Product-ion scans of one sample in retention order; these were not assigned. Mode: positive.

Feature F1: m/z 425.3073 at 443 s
425.3131 100
416.3096 18
404.3586 2
402.3087 1
398.1645 2
386.7811 4
345.2013 2
264.2721 3
262.2559 13
240.1505 2
240.0256 4
222.0229 7
184.0713 3
180.9553 2
162.9449 20
136.9346 3
118.9202 3
104.1032 1

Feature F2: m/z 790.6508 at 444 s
788.0821 9
186.0776 17
185.0767 41
184.0737 100
125.0001 3

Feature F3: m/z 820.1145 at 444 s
820.1218 53
790.6141 5
790.5918 2
776.5001 3
762.6808 5
762.6497 11
762.6011 100
761.6468 53
761.5940 18
761.5438 4
760.5108 7
720.5659 3
605.5769 4
579.5326 3
506.3599 6
504.3762 3
185.0727 3
184.0726 72

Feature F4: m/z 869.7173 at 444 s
869.7171 15
811.6683 100
184.0737 19

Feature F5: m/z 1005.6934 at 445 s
1005.6927 23
811.6665 100
811.5916 4
184.0726 13

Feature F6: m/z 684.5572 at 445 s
684.5634 100
667.5731 3
667.5270 42
649.5615 3
649.5207 26
643.2947 7
467.3803 3
439.3452 3
429.0773 3
425.3127 3
411.3004 7
387.2874 12
363.2871 16
361.2722 4
341.0193 3
339.2876 3
337.2747 19
335.2628 4

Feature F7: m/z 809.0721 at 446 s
789.6456 8
788.6383 8
788.6042 20
785.6257 19
784.5992 23
783.6569 17
750.5695 70
750.5063 11
749.5891 18
749.5572 39
749.5347 26
626.5814 18
625.5681 46
625.5286 12
625.5000 9
624.5883 9
624.5571 11
184.0728 100

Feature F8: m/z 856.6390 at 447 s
856.6443 100
798.6315 34
797.6214 1
796.6429 1
184.0729 16

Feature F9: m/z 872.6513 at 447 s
814.6327 100
184.0737 11

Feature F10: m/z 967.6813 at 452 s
967.6769 23
773.6503 100
184.0732 15

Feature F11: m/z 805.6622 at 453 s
805.6612 100
803.0609 1
796.6741 1
796.6302 2
795.6577 1
795.6256 1
788.5966 1
787.6713 1
776.0920 1
774.6732 1
773.6437 1
762.6054 1
747.6065 10
746.6142 3
664.5745 2
622.4967 1
185.0737 1
184.0732 15

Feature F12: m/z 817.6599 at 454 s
799.6711 3
759.5717 100
758.5638 8
186.0779 4
185.0761 7
184.0729 32

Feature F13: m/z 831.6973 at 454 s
831.6890 100
773.6517 63
184.0735 29

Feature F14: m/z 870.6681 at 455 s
812.6173 100
811.5673 5
184.0739 10

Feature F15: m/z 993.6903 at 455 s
993.6951 22
799.6629 100
184.0723 11

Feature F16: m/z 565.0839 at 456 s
565.0834 9
371.0544 100
353.0431 3
329.0076 12
310.9972 5
268.9483 3
195.0359 23
116.9701 2

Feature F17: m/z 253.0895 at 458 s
253.0896 12
195.0361 100
152.9881 3
134.9778 7
116.9681 72
114.9527 3
88.9374 3
59.0629 44

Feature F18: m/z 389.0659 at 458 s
389.0663 7
371.0554 21
195.0364 100
134.9782 4
116.9679 28

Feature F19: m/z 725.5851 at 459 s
667.4847 45
666.4822 41
665.4550 100
664.4830 11
664.4360 25
663.4512 4
609.3885 20
579.5396 10
579.4922 3
553.3213 15
542.4848 26
497.2472 3
496.2563 9
495.2963 6
362.2860 8
195.0396 8
60.0603 4
59.0642 58

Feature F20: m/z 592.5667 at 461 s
592.5677 44
574.5529 100
556.5670 5
556.5397 7
556.5070 2
544.5480 3
534.3792 2
534.3576 3
426.3207 4
305.1335 4
280.2664 7
264.2686 7
262.2534 50
236.2375 8
234.2173 3

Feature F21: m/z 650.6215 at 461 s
650.6180 100
632.5988 23
615.5383 6
456.2626 2
339.2859 6
264.2675 5
59.0644 12

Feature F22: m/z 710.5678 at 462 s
693.5950 22
693.5560 29
669.2422 36
669.2148 7
665.4349 100
664.4550 21
650.1611 28
609.3973 27
609.3798 17
553.3403 33
553.3270 33
497.3103 19
497.2538 19
496.2628 19
439.3470 23
369.3557 43
365.3132 40
363.2781 16

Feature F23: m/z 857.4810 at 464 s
857.4810 38
799.6627 100
787.6567 2
195.0357 22
184.0728 17

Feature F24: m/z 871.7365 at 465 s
871.7368 13
813.6807 100
184.0740 19

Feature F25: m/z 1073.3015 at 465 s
1073.2971 100
1038.2827 9
1038.2535 3
819.6513 3
594.1439 3
503.1090 4
503.0958 1
446.1261 10
445.1429 2
445.1218 16
430.0923 8
429.0871 15
372.1089 3
371.0991 16
355.0747 17
355.0474 2
281.0560 9
221.0766 6

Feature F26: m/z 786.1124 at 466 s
784.0865 7
184.0724 100

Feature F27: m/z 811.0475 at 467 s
808.5772 3
808.0364 3
787.6788 4
787.6631 3
753.5423 2
752.5673 4
751.5730 100
750.6108 2
750.5702 12
652.6043 4
628.5813 3
627.5842 66
626.5834 20
626.5400 2
617.1713 7
587.6039 3
184.0734 21

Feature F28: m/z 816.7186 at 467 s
814.0740 3
798.6799 6
758.5656 41
187.0803 3
186.0773 24
185.0765 37
184.0735 100

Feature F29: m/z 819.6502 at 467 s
819.6567 100
817.0189 2
809.6255 1
792.5685 1
790.6246 1
790.1128 3
761.5873 20
760.6127 4
760.5737 1
636.6302 1
630.6213 2
612.6036 1
604.5971 2
586.5878 2
504.8430 1
364.3595 1
185.0730 1
184.0729 8

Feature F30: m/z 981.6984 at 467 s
981.6933 21
787.6666 100
184.0734 14

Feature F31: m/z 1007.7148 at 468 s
1007.7116 19
813.6826 100
184.0735 13

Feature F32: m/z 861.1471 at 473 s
861.1539 79
836.6647 18
835.6682 26
831.1397 30
830.6242 6
810.6609 5
809.6401 22
803.6689 5
802.6826 100
801.6069 7
792.5617 8
776.5825 10
750.5917 6
750.5666 6
678.6138 15
652.5953 7
626.5802 5
184.0729 19

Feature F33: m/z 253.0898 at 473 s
253.0894 10
195.0368 100
152.9894 2
134.9789 6
116.9688 68
114.9527 3
88.9379 2
59.0634 42

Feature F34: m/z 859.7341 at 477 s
859.7283 19
801.6769 100
184.0737 16

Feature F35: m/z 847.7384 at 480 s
847.7360 10
789.6823 100
788.5758 8
253.0890 7
184.0740 15

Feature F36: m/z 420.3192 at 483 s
420.3200 100
411.3497 4
411.3169 17
403.3036 3
385.3441 7
385.3243 4
385.2982 3
367.3444 5
325.0440 7
313.0001 8
288.2002 3
264.2776 7
264.2621 4
250.2509 3
222.0266 6
162.9464 14
150.0458 4
149.0222 7

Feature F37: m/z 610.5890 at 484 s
593.4656 2
575.5543 9
575.5037 100
552.5683 5
371.3626 13
339.2854 21
337.2752 31
313.2743 26
311.2888 3
311.2584 13
311.2471 5
266.9907 5
264.2679 12
236.2439 14
202.0673 4
71.0871 2
59.0624 25

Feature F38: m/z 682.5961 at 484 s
682.6055 100
665.5065 4
665.4547 20
664.6154 14
646.6268 3
646.6066 4
618.5165 4
609.3954 8
595.6035 3
577.5895 3
553.3380 3
552.3427 3
497.2803 3
496.2755 3
383.3268 2
369.3517 3
282.2723 2
88.0773 23

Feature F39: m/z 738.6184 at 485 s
738.6207 100
703.6049 2
703.5616 2
678.5223 5
618.5035 2
580.5350 2
577.5276 7
577.4791 2
549.4902 18
493.3883 10
479.3630 3
467.3682 15
465.3637 26
441.3261 4
439.3421 14
369.3504 20
339.2903 3
313.2690 2

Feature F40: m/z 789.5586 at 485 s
195.0368 100
185.0757 5
184.0743 56
116.9684 5

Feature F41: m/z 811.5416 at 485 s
793.6707 70
752.5920 7
649.6360 4
631.6202 28
630.6147 4
617.5107 100
617.1789 8
616.1671 2
613.6097 7
263.2544 5
262.2528 9
217.0181 40
184.0737 27

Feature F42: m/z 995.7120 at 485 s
995.7122 24
801.6844 100
184.0739 13

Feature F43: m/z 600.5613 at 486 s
600.5598 33
583.5242 13
565.5176 100
563.7033 3
511.3965 3
439.3824 6
425.3403 2
415.2547 5
383.3124 12
369.3541 21
355.2782 4
341.3127 5
327.2897 51
327.2387 3
313.2755 49
299.2586 3
59.0641 5

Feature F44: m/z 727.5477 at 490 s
669.4996 100
665.5123 12
645.5264 7
642.5756 4
454.3623 3
427.3975 7
327.2289 3
163.1124 4
59.0627 6

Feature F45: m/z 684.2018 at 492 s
684.1998 100
682.0239 1
563.0815 2
489.0530 1
475.0056 2
429.0902 25
400.9906 3
363.2723 1
355.0685 10
341.0194 18
295.1094 1
281.0530 3
267.0159 1
266.9996 2
225.0372 1
221.0876 5
207.0329 2
147.0695 1

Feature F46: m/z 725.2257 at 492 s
725.2275 70
681.4901 4
667.5272 7
666.4952 6
666.4681 4
665.0152 13
665.0048 22
643.5270 63
621.0466 100
603.0422 17
603.0099 27
555.0626 4
542.5126 4
448.9990 5
427.0102 44
324.9114 9
232.9798 5
59.0628 14

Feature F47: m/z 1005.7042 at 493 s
1005.7021 100
988.7643 23
988.7029 6
952.7688 5
945.6245 4
932.6107 28
876.5625 24
838.6997 6
823.6580 5
820.4996 7
811.6251 27
608.5172 5
311.1999 22
306.2857 5
283.2786 5
282.2796 10
255.1388 14
219.1745 12

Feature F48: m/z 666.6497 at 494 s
649.5660 13
648.6270 100
631.5557 41
630.6102 15
369.3503 17
368.3272 4
367.3111 6
366.3079 7
365.3114 4
340.2921 5
339.2850 6
338.2769 4
311.2953 7
300.2873 4
282.2813 5
265.2735 4
264.2675 9
100.1131 3

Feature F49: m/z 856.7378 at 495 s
838.6993 100
837.6661 35
820.6563 25
815.7010 19
798.6419 37
798.6160 20
797.5989 42
797.5636 16
796.5557 40
791.5522 57
780.6804 13
780.6461 18
773.5732 17
773.5341 22
761.5013 55
662.6014 23
658.6432 14
184.0743 47

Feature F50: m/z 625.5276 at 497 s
625.5249 100
607.6240 4
590.5227 7
543.3235 14
487.3658 2
431.3657 3
429.8294 3
370.8281 2
370.1217 4
369.1274 1
282.0575 4
281.0511 3
237.0838 8
221.0850 7
195.0463 4
195.0379 4
116.9677 2
59.0626 17

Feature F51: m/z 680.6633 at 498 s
680.6661 16
663.4507 100
621.0437 4
607.3883 28
603.0300 2
551.3273 21
495.2654 19
439.2024 3
427.0100 3
59.0621 2

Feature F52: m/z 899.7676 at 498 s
841.7133 95
841.6281 2
840.5927 30
839.6894 100
839.5862 5
839.0233 2
838.6827 9
837.6823 7
780.6270 6
780.5933 6
779.6072 3
716.6030 4
716.5860 3
602.5221 2
253.0946 2
184.0736 14

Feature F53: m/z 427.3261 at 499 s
427.3278 100
418.3235 26
406.3387 3
376.3920 2
344.9833 3
324.9109 3
295.2053 1
264.2697 12
262.9836 2
240.0293 2
232.9892 3
222.0198 5
184.0728 2
180.9570 2
162.9470 17
136.9309 2
118.9213 2
86.0977 1

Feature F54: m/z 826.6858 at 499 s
826.6744 47
816.7026 10
815.7003 100
779.6082 3
778.6065 32
654.6131 14
184.0735 27

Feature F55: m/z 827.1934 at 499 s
827.1891 26
817.7072 3
816.6984 94
815.6999 100
779.6131 25
778.6066 34
655.6201 13
654.6165 19
614.6265 2
185.0783 3
184.0732 49

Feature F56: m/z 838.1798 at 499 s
838.1804 13
779.6091 83
778.6065 100
655.6198 39
654.6143 69
614.6317 3

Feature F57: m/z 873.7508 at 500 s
873.7514 15
815.6993 100
184.0740 17

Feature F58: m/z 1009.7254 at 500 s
1009.7213 25
815.7006 100
184.0742 13

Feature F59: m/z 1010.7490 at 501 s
1010.7390 43
816.7029 100
815.6998 13
184.0735 14

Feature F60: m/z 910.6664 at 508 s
852.6853 100
850.6462 7
850.5232 2
492.3711 28
432.3539 2
184.0727 7

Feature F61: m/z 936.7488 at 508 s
936.7457 23
878.6996 100
851.6989 9
838.6798 3
184.0737 7

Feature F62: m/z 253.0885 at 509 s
253.0907 11
195.0375 100
152.9896 3
134.9791 7
116.9687 73
114.9529 3
88.9379 3
59.0634 46

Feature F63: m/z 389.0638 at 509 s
389.0648 7
371.0548 20
195.0364 100
152.9889 2
134.9784 5
116.9688 30

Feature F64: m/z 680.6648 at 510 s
680.6647 100
678.4808 1
663.5685 1
663.4473 17
662.6376 2
622.6028 1
621.0363 1
607.3879 6
604.5991 6
603.5461 1
581.6058 1
551.3293 5
495.2623 3
409.3372 1
381.2960 3
282.2756 1
264.2690 3
59.0629 21

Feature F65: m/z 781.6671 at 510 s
781.6627 100
764.5754 4
764.5331 5
722.5555 6
722.4736 8
721.6487 3
721.5779 74
721.4877 4
720.5881 4
661.4899 6
648.6234 5
630.6192 5
598.4866 5
404.3162 5
385.2669 4
282.2744 5
184.0726 4
59.0630 6

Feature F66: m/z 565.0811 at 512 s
565.0814 9
371.0537 100
353.0375 3
329.0064 12
310.9955 5
268.9486 3
195.0356 25
116.9679 3

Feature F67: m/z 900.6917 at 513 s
900.6812 100
842.6610 1
841.6021 15
840.6782 1
717.6227 2
717.5888 2
706.6862 6
627.4706 2
627.4450 1
605.5028 2
603.5394 2
603.4802 1
601.5319 1
601.4951 4
575.4931 2
253.0890 28
195.0354 10
59.0633 2

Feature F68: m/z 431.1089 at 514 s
431.1128 9
237.0825 100
195.0354 67
134.9780 2
116.9669 16

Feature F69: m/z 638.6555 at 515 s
638.6487 100
636.5222 5
621.5500 18
621.3539 4
621.3096 22
620.6341 13
620.6072 6
603.5330 83
580.6050 5
509.1938 4
453.1622 3
453.1141 6
341.3302 3
339.2906 70
280.2967 4
265.2633 6
264.2660 4
59.0623 16

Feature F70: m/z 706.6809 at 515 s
706.6811 100
704.4048 1
648.6191 1
647.5596 1
630.6135 3
607.6082 2
573.4985 1
435.3539 1
409.3426 1
370.3573 1
264.2680 1
59.0628 12

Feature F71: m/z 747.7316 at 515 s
747.7298 16
687.5493 2
648.6288 28
630.6151 100
612.6404 3
612.6026 11
449.3367 2
431.3424 3
370.3550 8
369.3634 3
369.3449 5
264.2668 18
262.2537 5

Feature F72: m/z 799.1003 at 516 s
799.1010 19
781.1192 2
605.0746 28
587.0720 2
587.0500 4
411.0466 100
393.0396 3
217.0181 57
59.0625 2

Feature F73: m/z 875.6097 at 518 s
858.7341 30
857.6180 6
816.5837 11
808.4755 5
771.5627 6
750.4826 11
692.5920 9
690.6456 12
678.6929 6
602.5375 10
602.5190 8
578.5201 7
578.5086 9
576.5006 12
253.0901 7
195.0356 100
184.0764 6
59.0634 5

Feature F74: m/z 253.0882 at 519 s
253.0912 12
195.0368 100
152.9897 3
134.9794 6
116.9686 75
114.9524 3
88.9377 3
59.0634 42

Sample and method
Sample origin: Homo sapiens
Time: about 3 weeks, before tenth ECT
Clinical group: treatment-resistant depression
Method: QTOF positive mode
Material: blood plasma
Treatment: electroconvulsive therapy
Study: Metabolomics Workbench ST000775 - GNPS - Michigan Biomarkers for Refractory Depression (Bluebird) metabolomics pilot study
